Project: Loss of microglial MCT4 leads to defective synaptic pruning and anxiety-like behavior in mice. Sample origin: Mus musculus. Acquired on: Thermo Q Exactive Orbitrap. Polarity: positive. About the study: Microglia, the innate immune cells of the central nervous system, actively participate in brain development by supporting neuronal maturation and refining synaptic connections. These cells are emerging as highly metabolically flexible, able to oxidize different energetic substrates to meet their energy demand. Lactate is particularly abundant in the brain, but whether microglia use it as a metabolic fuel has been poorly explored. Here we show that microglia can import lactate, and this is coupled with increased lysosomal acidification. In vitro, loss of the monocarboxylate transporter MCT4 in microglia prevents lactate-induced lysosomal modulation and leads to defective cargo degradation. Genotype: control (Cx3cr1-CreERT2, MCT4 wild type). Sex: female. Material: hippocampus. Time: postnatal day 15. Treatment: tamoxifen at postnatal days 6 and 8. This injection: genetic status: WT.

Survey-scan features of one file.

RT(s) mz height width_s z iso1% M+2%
220 242.926 7.6e3 4 - - -
220 354.319 7.5e3 5 - - -
220 846.542 7.4e3 3 1 44 51
220 206.886 7.0e3 6 - - -
220 155.155 6.7e3 3 - - -
220 94.065 6.7e3 4 - - -
220 124.923 6.6e3 4 - - -
220 342.861 5.6e3 4 - - -
220 276.872 4.9e3 4 - - -
220 494.810 4.6e3 4 - - -
220 81.988 4.2e3 4 - - -
220 132.048 4.1e3 3 - - -
220 354.286 3.4e3 9 - - -
220 117.110 3.4e3 7 - - -
220 358.835 3.3e3 7 - - -
220 174.938 3.1e3 5 - - -
220 89.393 3.1e3 5 - - -
220 292.846 3.0e3 6 - - -
220 120.081 3.0e3 6 - - -
220 136.049 2.9e3 6 - - -
220 252.175 2.7e3 6 - - -
222 86.097 6.2e4 2 - - -
222 102.091 3.4e4 2 - - -
222 179.093 1.6e4 3 - - -
222 122.071 1.2e4 2 - - -
222 230.140 2.7e3 15 - - -
222 342.337 8.8e3 2 - - -
222 84.619 4.7e3 2 - - -
223 338.342 4.2e4 3 1 23 -
223 140.082 3.0e4 4 - - -
224 153.139 1.9e5 4 - - -
224 103.955 2.4e4 4 - - -
224 81.393 4.4e3 4 - - -
224 89.617 3.9e3 5 - - -
224 89.393 3.1e3 4 - - -
224 666.605 2.9e3 3 - - -
224 725.532 1.1e4 3 - - -
224 806.062 4.6e3 11 - - -
225 758.063 4.1e3 13 - - -
226 90.977 3.9e5 1 - - -
226 158.964 1.8e5 1 - - -
226 806.570 2.3e5 2 - - -
226 808.585 2.2e5 2 - - -
227 136.112 7.9e5 2 - - -
227 132.003 7.8e5 1 - - -
227 104.107 5.5e5 2 - - -
227 176.144 3.3e5 4 - - -
227 108.081 2.9e5 1 - - -
227 804.552 2.2e5 2 - - -
227 89.069 2.2e5 1 - - -
227 97.076 1.8e5 1 - - -
227 88.076 1.8e5 1 - - -
227 148.112 1.7e5 1 - - -
227 354.932 1.7e5 14 - - -
227 496.340 9.9e4 2 - - -
227 74.060 6.5e5 2 - - -
227 86.097 6.2e5 2 - - -
227 204.020 5.1e5 2 - - -
227 165.114 2.1e5 2 - - -
227 88.112 1.2e5 1 - - -
227 178.123 9.1e4 1 - - -
227 154.983 5.6e5 2 - - -
227 98.014 5.4e5 1 - - -
227 130.035 4.9e5 2 - - -
227 339.904 2.6e5 3 - - -
227 332.911 7.9e5 3 - - -
227 433.819 7.7e5 2 - - -
227 161.995 7.2e5 3 - - -
227 410.762 7.2e5 3 2 37 -
227 190.957 6.6e5 2 - - -
227 163.491 6.4e5 3 - - -
227 188.958 6.4e5 2 - - -
227 98.961 6.4e5 3 - - -
227 83.058 6.3e5 3 - - -
227 195.020 6.2e5 4 - - -
227 405.824 6.0e5 2 - - -
227 103.955 6.0e5 2 - - -
227 359.819 5.9e5 3 - - -
227 77.999 5.8e5 1 - - -
227 132.032 5.8e5 3 - - -
227 432.258 5.2e5 3 - - -
227 112.967 5.0e5 3 - - -
227 300.920 5.0e5 3 - - -
227 123.550 5.0e5 3 - - -
227 234.460 5.0e5 2 - - -
227 143.061 4.8e5 1 - - -
227 286.892 4.8e5 2 - - -
227 505.749 4.6e5 2 - - -
227 315.941 4.5e5 3 - - -
227 563.777 4.2e5 1 - - -
227 105.954 4.1e5 2 - - -
227 89.502 3.9e5 4 - - -
227 474.846 3.9e5 3 - - -
227 219.033 3.9e5 2 - - -
227 188.979 3.8e5 3 - - -
227 305.899 3.8e5 3 - - -
227 298.274 3.5e5 2 - - -
227 311.946 3.4e5 1 - - -
227 184.018 3.3e5 3 - - -
227 415.763 3.1e5 3 - - -
